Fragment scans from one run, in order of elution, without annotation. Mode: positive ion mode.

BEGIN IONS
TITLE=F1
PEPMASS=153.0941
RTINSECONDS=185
79.0578 100
81.0726 35
93.0748 32
107.0890 21
109.0687 21
135.0856 20
105.0477 20
95.0900 14
91.0586 9
138.9736 8
95.0507 8
153.0910 8
107.0506 7
81.0339 7
END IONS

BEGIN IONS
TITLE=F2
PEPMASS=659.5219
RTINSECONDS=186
109.1041 100
81.0733 62
79.0571 41
83.0888 38
95.0878 29
93.0725 24
155.1104 21
173.1202 16
97.1044 14
172.1357 14
107.0893 13
85.0691 12
83.0528 8
91.0574 8
END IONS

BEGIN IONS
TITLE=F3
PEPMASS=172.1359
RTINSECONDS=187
109.1039 100
81.0746 74
95.0892 30
83.0882 20
79.0564 15
172.1373 14
105.0472 14
110.1072 14
119.0896 13
95.0541 12
82.0759 9
80.0625 8
119.0649 7
136.0822 7
END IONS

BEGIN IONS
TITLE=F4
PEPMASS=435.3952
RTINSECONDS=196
154.1259 100
171.1519 29
155.1271 12
109.1046 12
95.0887 11
136.1147 9
81.0726 9
93.0730 8
91.0567 7
435.3971 6
137.0992 6
119.0891 5
126.1302 5
END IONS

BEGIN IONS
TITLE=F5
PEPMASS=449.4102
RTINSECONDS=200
168.1410 100
185.1676 30
169.1380 10
91.0573 10
95.0872 9
81.0735 9
186.1729 8
119.0886 7
107.0887 6
96.0903 6
109.1035 6
149.0289 6
79.0579 5
121.1089 5
END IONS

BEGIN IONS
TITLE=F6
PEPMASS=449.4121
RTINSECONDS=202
168.1413 100
185.1679 25
95.0895 15
449.4181 10
81.0731 9
155.0922 9
186.1701 8
104.1094 8
169.1430 8
97.1037 6
109.1048 6
180.0810 6
86.0651 6
91.0565 6
END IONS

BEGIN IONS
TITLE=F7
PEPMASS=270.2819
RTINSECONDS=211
270.2848 100
93.0735 14
189.0175 13
81.0729 13
157.0144 12
171.0083 11
100.0744 11
105.0485 10
83.0881 10
205.0209 10
156.1381 10
149.9937 8
END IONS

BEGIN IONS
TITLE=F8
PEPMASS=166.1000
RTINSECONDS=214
124.0903 100
84.0492 17
83.0606 13
166.0978 12
107.0531 11
124.0640 9
116.9686 8
120.9695 8
125.0722 7
91.0558 5
83.0760 5
END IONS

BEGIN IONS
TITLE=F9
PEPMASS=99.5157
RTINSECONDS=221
98.0096 100
97.0129 83
85.5053 74
97.2641 41
END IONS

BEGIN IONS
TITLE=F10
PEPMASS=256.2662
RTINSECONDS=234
256.2682 100
95.0878 11
81.9505 11
165.0757 11
84.0897 10
102.0954 10
239.1434 10
95.0653 7
233.9069 7
81.9141 5
82.9512 5
END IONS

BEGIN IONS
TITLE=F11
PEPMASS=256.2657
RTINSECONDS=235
256.2664 100
84.0828 15
89.0641 12
79.0568 8
83.0896 7
132.0309 7
134.9763 7
228.9022 7
81.0698 6
186.1882 6
84.0708 6
86.0627 6
239.2576 5
246.9035 5
END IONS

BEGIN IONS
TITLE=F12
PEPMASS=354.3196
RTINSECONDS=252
79.0247 100
95.0170 27
75.0284 25
231.1467 21
85.0494 19
115.0621 19
115.0782 17
230.8773 17
148.0882 14
243.2183 14
117.0762 14
113.0296 13
127.0592 13
173.1014 12
END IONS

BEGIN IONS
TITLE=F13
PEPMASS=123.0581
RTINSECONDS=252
80.0526 100
123.0590 43
80.9414 14
96.0456 12
99.0147 10
78.0387 9
82.9295 7
81.0621 5
100.9501 5
END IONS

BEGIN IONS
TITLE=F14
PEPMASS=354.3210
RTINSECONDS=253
79.0245 100
77.0088 36
117.0745 23
148.0900 20
230.1417 15
95.0200 15
133.9794 14
103.0582 13
191.0875 13
75.0332 13
81.0725 13
331.3289 12
79.0569 12
91.0633 12
END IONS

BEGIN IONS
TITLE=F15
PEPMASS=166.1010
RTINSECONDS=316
124.0902 100
83.0649 13
108.0666 11
148.0887 10
84.0487 10
166.1001 9
125.0758 9
107.0634 6
95.0496 5
END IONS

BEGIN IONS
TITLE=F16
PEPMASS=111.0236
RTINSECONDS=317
97.0126 100
106.0177 83
88.0083 26
98.0105 12
99.0084 7
93.0025 6
96.9339 5
89.0023 5
105.9943 5
101.9488 5
END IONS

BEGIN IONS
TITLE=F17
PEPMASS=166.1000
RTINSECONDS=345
124.0888 100
107.0627 15
83.0644 14
84.0467 13
166.1015 9
125.0941 8
148.0899 8
120.0840 6
137.9650 5
END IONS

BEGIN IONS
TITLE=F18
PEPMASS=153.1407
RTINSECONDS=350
153.1414 100
96.0825 10
112.1036 10
108.9594 7
135.0561 7
98.0854 5
END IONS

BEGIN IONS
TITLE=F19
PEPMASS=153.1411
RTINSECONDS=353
153.1418 100
96.0847 16
109.0651 10
92.9061 8
END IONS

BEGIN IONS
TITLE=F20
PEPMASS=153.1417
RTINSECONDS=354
153.1420 100
81.0451 13
96.0834 13
110.0782 13
106.0689 11
94.0679 9
111.0943 5
END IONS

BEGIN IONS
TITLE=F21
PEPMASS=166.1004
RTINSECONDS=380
124.0891 100
84.0477 18
83.0656 10
125.0944 8
166.1003 7
107.0641 6
END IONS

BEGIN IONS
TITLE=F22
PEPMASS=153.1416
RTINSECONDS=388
153.1399 100
125.1115 22
135.0259 10
79.0525 10
98.0877 9
96.0824 8
92.9513 7
END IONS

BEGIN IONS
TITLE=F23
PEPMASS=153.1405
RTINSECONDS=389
153.1391 100
96.0821 14
134.0812 14
107.0510 13
123.9659 13
125.1071 10
135.0291 7
END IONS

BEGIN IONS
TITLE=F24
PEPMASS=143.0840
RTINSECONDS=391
121.9693 100
84.0492 17
84.0061 8
98.9522 8
101.9542 7
101.0739 6
118.9416 6
131.9723 5
END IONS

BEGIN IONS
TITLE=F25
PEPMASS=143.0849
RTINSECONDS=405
121.9688 100
131.9650 19
101.0728 15
84.0472 10
END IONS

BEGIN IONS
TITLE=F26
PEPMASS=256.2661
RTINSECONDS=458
256.2697 100
197.1179 10
107.0879 10
111.0486 9
84.0831 9
102.0952 9
168.0762 8
154.0538 7
173.1801 7
88.0779 6
95.0903 6
186.1917 5
END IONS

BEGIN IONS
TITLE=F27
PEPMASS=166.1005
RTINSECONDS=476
124.0896 100
83.0632 22
166.1000 10
84.0482 9
125.0904 5
END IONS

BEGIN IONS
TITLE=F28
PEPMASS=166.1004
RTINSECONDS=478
124.0896 100
83.0631 25
166.1001 12
84.0477 8
107.0640 4
125.0899 4
END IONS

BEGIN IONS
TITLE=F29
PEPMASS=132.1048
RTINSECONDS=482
121.9670 100
86.0993 62
97.0077 22
86.0786 15
107.0146 14
105.0476 10
123.9639 10
120.9644 8
94.8991 5
END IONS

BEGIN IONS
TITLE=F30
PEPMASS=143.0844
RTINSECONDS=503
121.9681 100
131.9646 25
101.0725 13
84.0477 9
END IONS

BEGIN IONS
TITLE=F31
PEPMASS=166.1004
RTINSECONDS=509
124.0899 100
83.0631 14
166.1007 12
125.0926 11
84.0472 9
107.0636 6
END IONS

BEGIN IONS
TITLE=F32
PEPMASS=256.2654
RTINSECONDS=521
256.2649 100
134.0496 18
95.0861 17
116.1122 15
118.0613 14
242.1111 12
81.0379 12
114.0906 12
122.1002 11
168.0764 10
154.0522 10
161.0814 9
175.0986 9
121.9683 8
END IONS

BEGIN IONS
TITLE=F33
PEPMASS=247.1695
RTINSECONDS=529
124.0899 100
83.0652 28
107.0621 11
148.0911 10
207.1542 8
125.0943 7
136.0939 6
84.0455 6
82.0704 6
230.1425 5
110.0999 5
231.1066 5
END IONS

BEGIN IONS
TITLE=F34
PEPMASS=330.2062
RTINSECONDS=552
124.0899 100
83.0635 77
165.1170 69
148.0914 49
207.1266 39
107.0654 17
230.1424 15
166.0993 14
231.1254 10
84.0571 8
84.0488 8
272.1512 8
125.0928 7
123.0881 7
END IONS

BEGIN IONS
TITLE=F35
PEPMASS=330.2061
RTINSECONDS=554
148.0894 100
124.0895 99
83.0629 78
207.1268 52
165.1154 50
230.1411 32
107.0630 25
189.1182 21
125.0900 19
166.1169 12
149.0926 10
190.1003 9
84.0480 7
172.0876 7
END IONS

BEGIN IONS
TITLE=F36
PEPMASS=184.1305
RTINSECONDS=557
84.0469 100
125.0737 81
116.9737 28
124.0921 20
101.0741 15
126.0780 12
127.9790 12
120.9672 10
117.9882 8
126.9698 8
145.9978 8
123.0830 7
87.0998 7
107.0664 7
END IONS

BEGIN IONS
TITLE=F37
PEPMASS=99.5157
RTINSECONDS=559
97.0118 100
89.0037 14
92.9425 13
END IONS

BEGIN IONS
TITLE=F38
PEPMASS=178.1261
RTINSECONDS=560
91.0558 100
178.1268 25
120.0564 17
136.9315 16
119.0457 15
136.0920 13
154.9392 13
91.0283 11
150.9614 11
161.0904 10
94.8980 10
112.9133 10
135.9324 10
148.0888 8
END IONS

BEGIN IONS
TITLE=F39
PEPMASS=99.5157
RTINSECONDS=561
97.0142 100
98.0097 32
92.9516 28
88.0092 18
85.0039 17
79.0015 13
74.9405 7
END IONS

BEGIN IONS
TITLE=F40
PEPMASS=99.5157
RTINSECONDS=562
97.0123 100
98.0101 34
82.9911 30
85.9948 29
88.0090 24
96.0141 24
94.9492 23
83.0487 22
76.9345 20
90.9480 17
76.9986 15
93.9582 13
97.0578 8
END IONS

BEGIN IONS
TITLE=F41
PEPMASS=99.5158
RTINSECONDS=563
97.0133 100
87.0089 39
88.0107 28
75.0024 16
93.9592 16
96.0104 12
90.9505 11
76.9354 11
96.1012 6
95.9765 5
96.0300 5
END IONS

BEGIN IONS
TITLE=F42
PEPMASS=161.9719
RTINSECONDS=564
116.9744 100
120.9464 25
101.0343 20
78.9342 15
102.9569 15
120.9619 15
121.9680 15
117.9820 14
91.9660 14
143.9269 14
136.9791 14
119.9766 13
95.9434 12
94.9659 11
END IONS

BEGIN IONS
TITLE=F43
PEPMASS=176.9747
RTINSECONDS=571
148.0902 100
168.9633 16
149.0976 15
119.0498 14
169.0763 14
100.9445 11
130.9216 11
107.0646 11
135.9300 10
148.9613 10
91.0546 9
92.9066 8
170.0205 8
94.9010 4
END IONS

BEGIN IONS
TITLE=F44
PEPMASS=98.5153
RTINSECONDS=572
96.0126 100
87.0071 55
90.9506 37
84.0060 21
93.0111 16
97.0140 8
86.0095 6
95.0146 6
76.0009 5
END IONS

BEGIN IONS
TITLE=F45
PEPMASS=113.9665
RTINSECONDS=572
90.9506 100
108.9616 29
100.9468 19
END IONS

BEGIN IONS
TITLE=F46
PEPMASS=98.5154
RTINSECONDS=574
87.0077 100
96.0125 99
90.9504 50
84.0051 27
78.0024 18
88.9527 13
75.0003 10
86.8962 9
96.1126 8
83.9384 7
89.9534 6
END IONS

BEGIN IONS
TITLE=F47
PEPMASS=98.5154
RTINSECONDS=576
96.0131 100
87.0077 75
90.9507 33
95.0177 8
76.0035 6
80.9980 4
85.0044 4
END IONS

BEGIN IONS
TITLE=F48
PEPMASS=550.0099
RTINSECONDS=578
133.9771 100
247.9356 85
115.9636 76
90.9495 57
151.9828 56
108.9587 30
92.9469 30
74.9387 28
234.9704 27
342.9226 27
95.0115 26
244.9289 21
317.9380 16
365.3101 16
END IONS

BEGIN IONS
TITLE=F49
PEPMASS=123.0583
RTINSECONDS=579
99.9512 100
90.9511 66
80.0523 51
117.9618 36
108.9603 22
123.0594 19
109.9457 14
100.9461 11
78.0350 7
113.9655 7
115.9430 5
96.0483 5
98.9429 5
74.9412 4
END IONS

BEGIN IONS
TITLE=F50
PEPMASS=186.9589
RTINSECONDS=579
118.9707 100
90.9508 62
136.9554 35
118.9489 35
113.9665 31
116.9747 31
74.9564 29
124.0913 26
84.9617 22
135.9483 20
163.9433 19
181.9593 13
153.9589 13
89.9430 13
END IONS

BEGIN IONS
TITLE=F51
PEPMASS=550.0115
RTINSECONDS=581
247.9352 100
115.9633 50
133.9725 43
321.9313 36
246.9183 36
74.9366 34
151.9855 26
268.9268 25
319.9193 25
174.0023 24
383.3353 21
528.9963 21
250.9266 21
144.9950 20
END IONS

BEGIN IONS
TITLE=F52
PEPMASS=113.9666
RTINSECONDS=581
90.9506 100
108.9609 35
100.9453 12
113.9668 5
END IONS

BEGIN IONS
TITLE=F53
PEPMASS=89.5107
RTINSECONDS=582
87.0082 100
84.0031 25
75.0478 14
END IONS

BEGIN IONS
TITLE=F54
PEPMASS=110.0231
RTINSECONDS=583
87.0074 100
96.0120 78
99.9521 10
105.0196 9
95.0157 9
75.0029 8
78.0007 6
90.9512 6
86.0112 5
106.0177 5
END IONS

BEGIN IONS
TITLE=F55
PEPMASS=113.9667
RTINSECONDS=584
90.9509 100
108.9613 36
100.9462 14
END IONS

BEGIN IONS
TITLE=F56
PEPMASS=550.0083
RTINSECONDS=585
115.9628 100
245.9388 76
247.9341 74
133.9703 62
113.9707 47
76.9381 35
151.9858 33
320.9166 33
84.0828 30
235.9996 29
131.9732 28
321.9305 28
306.8706 27
212.9163 27
END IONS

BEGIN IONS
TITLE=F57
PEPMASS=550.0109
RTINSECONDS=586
115.9648 100
133.9728 79
247.9359 66
90.9512 55
95.0120 50
246.9246 37
249.9357 28
151.9833 28
470.9848 21
228.9302 20
319.9383 19
250.9454 19
317.9366 19
321.9276 18
END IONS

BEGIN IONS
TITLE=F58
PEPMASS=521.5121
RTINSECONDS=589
247.9339 100
321.9324 29
210.9235 27
482.4779 23
428.7617 22
316.8897 20
350.1238 20
390.8313 20
248.9143 19
339.9086 19
95.0130 18
277.9238 18
329.9708 17
362.8351 17
END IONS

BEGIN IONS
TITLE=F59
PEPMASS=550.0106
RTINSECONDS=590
247.9356 100
133.9740 66
90.9502 35
526.9970 34
151.9822 30
245.9362 28
115.9586 26
175.9913 25
258.9928 25
265.9436 24
134.9795 22
292.9142 22
185.9563 21
194.0890 21
END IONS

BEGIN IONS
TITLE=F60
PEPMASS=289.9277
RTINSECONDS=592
84.9642 100
255.9306 17
226.8966 15
238.9276 15
201.8813 12
225.8944 12
164.9189 12
145.9020 12
203.9113 12
240.9669 12
227.9001 12
127.8881 11
163.9060 11
129.9067 11
END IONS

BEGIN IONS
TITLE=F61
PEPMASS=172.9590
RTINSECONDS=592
90.9057 100
108.9166 53
131.9303 49
149.9439 48
90.9525 38
81.0731 26
84.9609 25
125.9655 24
122.0212 24
130.9628 20
89.9084 17
150.0174 17
90.9804 15
131.9525 15
END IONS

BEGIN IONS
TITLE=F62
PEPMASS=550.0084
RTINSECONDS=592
133.9729 100
115.9639 74
247.9415 41
321.9317 40
250.9142 33
90.9509 30
246.9222 26
151.9843 25
113.9667 25
74.9351 24
88.9584 24
95.0113 23
341.9347 22
108.9629 22
END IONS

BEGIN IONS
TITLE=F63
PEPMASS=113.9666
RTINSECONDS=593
90.9505 100
108.9614 46
100.9465 16
113.9667 4
END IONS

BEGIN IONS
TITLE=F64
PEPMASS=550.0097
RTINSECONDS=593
115.9624 100
133.9718 92
247.9349 82
245.9407 45
90.9511 44
526.9910 40
248.9231 34
74.9382 28
319.9377 27
95.0135 26
528.0129 23
431.9459 20
320.9209 19
265.9439 19
END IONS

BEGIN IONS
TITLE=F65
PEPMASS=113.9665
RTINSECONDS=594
90.9507 100
108.9609 37
100.9459 12
END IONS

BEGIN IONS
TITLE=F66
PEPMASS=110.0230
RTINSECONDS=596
96.0127 100
87.0075 97
105.0160 14
99.9521 14
90.9497 13
78.0034 11
86.0105 5
88.9565 4
END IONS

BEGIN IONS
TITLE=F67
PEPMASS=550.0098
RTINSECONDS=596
133.9728 100
74.9368 58
115.9634 53
247.9347 51
250.9121 35
151.9839 32
92.9485 27
245.9380 26
131.9780 26
422.8808 22
90.9509 18
108.9642 18
113.9660 18
433.9369 18
END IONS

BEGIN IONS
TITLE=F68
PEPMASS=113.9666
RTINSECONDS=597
90.9505 100
108.9609 28
100.9461 16
END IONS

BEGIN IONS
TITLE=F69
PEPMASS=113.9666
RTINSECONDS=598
90.9502 100
108.9613 36
100.9454 11
113.9676 4
END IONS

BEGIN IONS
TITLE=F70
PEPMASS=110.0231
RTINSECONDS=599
87.0073 100
96.0124 89
105.0183 19
99.9499 18
90.9500 13
78.0005 8
86.0105 8
107.9542 6
107.0188 5
END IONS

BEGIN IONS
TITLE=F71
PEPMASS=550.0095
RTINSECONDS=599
133.9726 100
247.9325 33
90.9516 29
115.9641 29
526.9957 24
245.9394 21
321.9339 19
74.9370 19
246.9229 13
92.9492 12
254.9766 12
84.9673 11
212.9167 11
151.9830 10
END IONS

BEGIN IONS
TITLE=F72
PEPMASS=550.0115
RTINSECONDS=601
115.9654 100
133.9713 62
151.9842 50
90.9512 43
245.9383 40
247.9307 40
175.9929 36
185.9548 33
95.0145 29
250.9138 28
321.9263 26
92.9504 26
117.9619 25
74.9427 23
END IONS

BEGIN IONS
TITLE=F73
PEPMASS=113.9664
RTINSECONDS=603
90.9507 100
108.9611 38
100.9463 19
113.9658 7
END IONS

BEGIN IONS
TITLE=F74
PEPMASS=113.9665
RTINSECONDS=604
90.9509 100
108.9609 40
100.9460 19
END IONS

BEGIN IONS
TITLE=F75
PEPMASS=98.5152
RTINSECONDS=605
96.0125 100
87.0069 78
90.9469 36
95.0139 13
85.0044 10
75.0046 9
88.9524 8
94.0107 7
END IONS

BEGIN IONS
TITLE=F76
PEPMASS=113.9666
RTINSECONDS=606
90.9508 100
108.9611 30
100.9459 10
END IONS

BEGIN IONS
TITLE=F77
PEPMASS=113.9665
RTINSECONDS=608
90.9507 100
108.9611 47
100.9464 17
113.9667 10
END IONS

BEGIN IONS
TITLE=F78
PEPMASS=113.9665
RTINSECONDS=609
90.9505 100
108.9609 39
100.9469 22
113.9662 4
END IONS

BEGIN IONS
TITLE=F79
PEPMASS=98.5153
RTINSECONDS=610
96.0125 100
87.0079 52
90.9494 29
83.9965 22
74.9998 17
95.0129 16
88.9541 12
END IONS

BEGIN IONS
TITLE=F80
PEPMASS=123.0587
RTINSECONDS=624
80.0517 100
123.0578 73
117.9615 20
96.0475 18
99.9498 9
83.0609 8
107.0653 7
115.9427 6
90.9462 6
END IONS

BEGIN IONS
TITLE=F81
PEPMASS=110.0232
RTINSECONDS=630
87.0081 100
96.0119 33
86.0092 23
95.0177 17
90.9518 16
END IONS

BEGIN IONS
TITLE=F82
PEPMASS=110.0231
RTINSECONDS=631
96.0113 100
87.0071 67
83.0006 31
95.0049 21
99.9523 11
101.8924 6
101.9512 5
END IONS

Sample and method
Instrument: maXis
This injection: run type: blank
Title: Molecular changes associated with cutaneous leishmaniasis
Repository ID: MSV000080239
